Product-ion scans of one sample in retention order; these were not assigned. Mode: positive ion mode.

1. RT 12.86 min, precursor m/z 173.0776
113.0954 [9] / 156.0840 [14] / 173.0781 [100]

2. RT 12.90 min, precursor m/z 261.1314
80.9459 [4] / 90.9748 [4] / 91.9695 [3] / 123.9341 [3] / 135.0023 [12] / 146.9076 [3] / 162.9031 [5] / 164.1062 [3] / 190.9031 [4] / 215.8887 [4] / 218.9939 [3] / 219.9992 [5] / 220.8721 [4] / 233.8992 [7] / 237.8921 [3] / 261.1304 [100]

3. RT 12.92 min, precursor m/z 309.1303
82.9424 [8] / 104.9928 [9] / 124.0816 [8] / 140.9085 [14] / 172.9196 [10] / 172.9764 [18] / 181.1074 [9] / 234.8928 [7] / 242.8490 [12] / 260.9830 [6] / 274.0880 [22] / 291.1639 [8] / 291.2414 [9] / 307.1159 [9] / 307.2296 [5] / 309.1334 [100]

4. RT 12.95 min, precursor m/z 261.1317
80.9395 [4] / 90.9755 [4] / 104.9954 [4] / 106.0721 [6] / 114.9802 [4] / 145.0865 [4] / 152.9483 [3] / 158.1058 [4] / 177.0921 [3] / 183.1082 [5] / 191.1049 [5] / 192.9521 [3] / 194.0434 [5] / 205.0841 [3] / 216.0727 [5] / 220.8692 [8] / 233.8950 [7] / 237.8953 [3] / 243.1702 [4] / 252.9027 [4] / 256.8937 [4] / 261.1283 [100]

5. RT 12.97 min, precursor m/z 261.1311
111.0796 [12] / 135.0046 [7] / 160.0878 [6] / 184.8882 [25] / 219.9863 [4] / 220.1272 [7] / 220.8661 [6] / 243.8786 [8] / 261.1287 [100]

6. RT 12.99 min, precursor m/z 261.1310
80.9476 [14] / 148.0898 [5] / 163.0833 [8] / 164.1072 [7] / 165.0798 [10] / 189.0903 [6] / 190.0851 [4] / 203.1500 [4] / 215.8881 [5] / 218.8644 [5] / 243.8803 [9] / 261.1301 [100]

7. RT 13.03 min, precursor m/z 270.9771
115.9649 [8] / 134.0186 [7] / 135.0020 [100] / 170.0953 [7] / 184.8910 [9] / 190.1106 [12] / 227.9285 [8] / 234.8724 [11] / 244.0859 [7] / 254.2448 [16] / 255.1270 [7] / 270.9765 [11]

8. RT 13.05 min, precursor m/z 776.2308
146.9871 [20] / 149.0430 [18] / 154.9666 [17] / 207.0352 [18] / 223.0658 [52] / 225.0439 [40] / 227.0394 [23] / 267.0012 [27] / 281.0514 [56] / 285.0028 [48] / 286.0032 [24] / 289.2814 [16] / 297.0828 [39] / 299.0646 [90] / 300.0708 [18] / 341.0216 [40] / 342.0149 [20] / 355.0356 [17] / 355.0680 [100] / 356.0762 [24] / 357.0648 [28] / 359.0260 [77] / 370.1206 [18] / 371.0977 [49] / 372.0861 [18] / 373.0957 [25] / 415.0452 [24] / 429.0836 [29] / 430.0889 [23] / 442.9502 [18] / 445.1174 [36] / 505.0982 [24] / 597.4857 [20] / 605.5510 [18] / 721.4585 [19] / 772.5986 [22]

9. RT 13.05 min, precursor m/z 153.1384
135.0990 [11] / 153.1414 [100]

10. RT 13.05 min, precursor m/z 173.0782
86.0957 [7] / 87.0453 [8] / 90.9764 [6] / 130.0565 [18] / 131.0546 [11] / 133.9323 [21] / 147.0757 [8] / 151.9390 [9] / 153.9572 [16] / 173.0787 [100]

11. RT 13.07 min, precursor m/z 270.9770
134.9778 [11] / 135.0015 [100] / 137.0933 [11] / 141.1314 [16] / 148.0134 [12] / 153.0114 [17] / 172.0924 [9] / 174.0993 [11] / 189.1112 [13] / 190.1111 [11] / 194.9845 [11] / 202.9798 [19] / 226.8952 [10] / 229.0149 [16] / 266.9819 [9] / 269.1777 [8]

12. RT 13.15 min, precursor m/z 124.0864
123.0562 [13] / 123.0920 [25] / 123.9610 [2] / 124.0371 [29] / 124.0867 [100] / 124.1439 [1]

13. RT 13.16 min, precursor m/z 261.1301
80.9476 [15] / 90.9753 [10] / 132.0541 [11] / 135.0778 [4] / 161.0951 [14] / 178.0947 [7] / 184.8866 [5] / 192.8706 [8] / 220.1357 [7] / 228.8904 [12] / 230.8640 [14] / 236.9425 [6] / 237.8924 [7] / 243.8850 [11] / 254.0943 [4] / 259.2855 [11] / 261.1301 [100]

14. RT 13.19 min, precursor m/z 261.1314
91.9810 [5] / 117.9585 [10] / 132.9915 [11] / 146.8998 [8] / 189.0926 [6] / 217.8875 [8] / 219.9978 [11] / 220.1132 [6] / 220.8658 [7] / 221.1342 [4] / 221.9618 [6] / 230.8780 [6] / 233.9025 [10] / 234.9022 [6] / 235.8947 [6] / 237.8895 [6] / 238.9454 [6] / 243.8879 [8] / 261.1306 [100]

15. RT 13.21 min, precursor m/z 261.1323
80.9396 [14] / 117.9633 [12] / 126.9486 [7] / 164.9629 [8] / 192.8737 [17] / 193.0649 [14] / 218.1567 [13] / 220.8588 [14] / 236.8954 [13] / 251.9030 [9] / 258.8867 [5] / 261.1337 [100]

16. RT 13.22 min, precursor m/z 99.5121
76.9324 [9] / 79.0001 [12] / 88.0041 [46] / 88.9961 [12] / 97.0107 [100] / 97.0748 [10] / 97.9965 [24]

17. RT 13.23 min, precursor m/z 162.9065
102.9546 [8] / 105.0451 [9] / 116.9685 [12] / 119.9700 [11] / 129.9640 [9] / 132.0796 [11] / 136.9839 [7] / 146.9821 [11] / 162.9062 [100]

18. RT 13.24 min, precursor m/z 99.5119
76.9322 [5] / 78.9974 [26] / 79.9975 [7] / 83.9949 [6] / 88.0046 [69] / 89.0019 [16] / 97.0092 [100] / 98.0039 [9]

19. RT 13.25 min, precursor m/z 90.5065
78.9992 [30] / 83.9983 [15] / 87.0120 [26] / 88.0042 [100]

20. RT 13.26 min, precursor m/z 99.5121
74.9378 [3] / 79.0003 [16] / 83.9980 [7] / 87.0031 [4] / 88.0042 [68] / 89.0026 [17] / 91.0054 [4] / 97.0098 [100] / 98.0076 [11]

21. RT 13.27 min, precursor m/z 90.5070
74.9985 [2] / 78.9988 [26] / 79.9966 [2] / 84.0006 [4] / 87.0054 [12] / 88.0043 [100] / 89.0015 [12]

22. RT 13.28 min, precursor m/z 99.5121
74.9395 [5] / 77.9410 [2] / 78.9976 [22] / 83.9961 [4] / 86.9215 [5] / 87.0026 [4] / 88.0036 [47] / 89.0013 [4] / 90.9473 [3] / 92.9455 [3] / 92.9985 [3] / 96.0067 [4] / 97.0093 [100] / 97.9891 [3] / 98.0048 [13]

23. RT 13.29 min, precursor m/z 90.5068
78.9991 [20] / 84.9482 [3] / 87.0036 [12] / 88.0042 [100] / 88.9985 [4]

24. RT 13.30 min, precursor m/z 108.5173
78.0146 [28] / 78.9981 [16] / 85.0063 [19] / 96.0019 [17] / 96.1310 [10] / 97.0075 [18] / 98.0107 [100]

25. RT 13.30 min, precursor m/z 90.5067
78.9992 [19] / 83.9976 [5] / 84.9485 [2] / 87.0044 [16] / 88.0042 [100] / 88.0250 [5] / 89.0029 [7]

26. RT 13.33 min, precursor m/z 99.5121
77.9984 [15] / 78.9996 [17] / 79.0196 [3] / 82.9955 [15] / 83.9967 [4] / 86.9883 [7] / 87.0049 [42] / 88.0039 [83] / 89.0013 [11] / 93.0013 [4] / 96.0078 [24] / 97.0086 [100] / 98.0098 [8]

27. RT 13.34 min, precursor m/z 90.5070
77.9994 [18] / 78.9993 [11] / 79.0161 [5] / 84.9457 [3] / 86.0172 [2] / 87.0041 [100] / 88.0041 [88] / 89.0002 [9]

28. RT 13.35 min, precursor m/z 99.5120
76.9344 [7] / 77.9956 [7] / 78.9962 [16] / 79.0173 [6] / 79.9964 [5] / 83.9953 [8] / 87.0037 [57] / 87.9413 [6] / 88.0041 [82] / 89.0037 [6] / 92.9979 [6] / 96.0031 [8] / 97.0091 [100] / 97.0320 [8] / 98.0050 [34]

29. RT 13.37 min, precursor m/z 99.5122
74.9379 [13] / 77.9989 [40] / 79.0018 [8] / 83.9968 [25] / 87.0043 [100] / 87.0909 [9] / 88.0033 [88] / 89.0023 [16] / 90.9482 [6] / 96.0098 [67] / 96.9940 [20] / 97.0089 [66] / 97.0279 [18] / 98.0046 [38]

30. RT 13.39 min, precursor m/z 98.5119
77.0002 [11] / 77.9995 [20] / 79.9980 [9] / 82.9984 [12] / 87.0043 [100] / 88.0028 [30] / 88.9402 [11] / 89.0002 [8] / 95.0289 [7] / 96.0085 [74] / 97.0086 [61]

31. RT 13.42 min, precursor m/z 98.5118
74.9773 [4] / 78.0015 [8] / 81.9991 [7] / 86.0085 [3] / 87.0037 [100] / 87.9940 [4] / 88.0236 [6] / 89.0043 [7] / 90.9459 [5] / 95.0041 [4] / 95.0916 [4] / 96.0100 [82] / 97.0078 [14]

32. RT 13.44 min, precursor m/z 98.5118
76.9975 [6] / 77.9990 [21] / 79.0173 [12] / 82.9962 [12] / 84.0172 [4] / 86.0254 [3] / 87.0039 [100] / 88.0025 [11] / 88.0184 [6] / 90.9474 [12] / 95.0115 [11] / 96.0104 [41] / 97.0077 [24]

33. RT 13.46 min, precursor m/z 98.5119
77.9804 [6] / 77.9951 [19] / 82.9992 [8] / 86.0066 [16] / 87.0046 [84] / 88.0062 [24] / 88.0237 [7] / 89.0063 [9] / 96.0093 [100] / 97.0093 [37]

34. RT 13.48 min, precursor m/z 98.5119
76.9934 [2] / 77.9996 [9] / 78.9856 [2] / 86.0058 [14] / 87.0037 [100] / 88.0035 [12] / 89.9978 [4] / 90.9470 [4] / 95.0116 [7] / 96.0100 [34] / 97.0062 [7]

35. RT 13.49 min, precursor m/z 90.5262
77.9987 [26] / 79.0000 [2] / 79.0188 [7] / 82.9964 [3] / 87.0040 [100] / 88.0033 [11] / 88.0224 [5]

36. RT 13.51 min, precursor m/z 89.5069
77.9990 [13] / 82.9963 [4] / 86.0062 [4] / 87.0039 [100]

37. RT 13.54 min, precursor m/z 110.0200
77.9988 [24] / 82.9954 [5] / 86.0066 [8] / 87.0040 [100] / 90.0099 [2] / 96.0088 [43] / 98.0133 [3] / 99.0126 [34] / 99.9476 [3] / 105.0142 [3] / 110.0196 [2]

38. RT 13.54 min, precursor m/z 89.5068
77.9985 [16] / 82.9961 [3] / 86.0067 [8] / 87.0038 [100] / 88.0053 [2]

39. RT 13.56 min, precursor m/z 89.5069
77.9986 [19] / 82.9959 [2] / 86.0065 [9] / 87.0043 [100]

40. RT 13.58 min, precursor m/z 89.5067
77.9987 [19] / 82.9958 [4] / 86.0060 [7] / 87.0038 [100]

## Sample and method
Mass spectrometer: maXis
This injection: run type: pooled QC
Dataset: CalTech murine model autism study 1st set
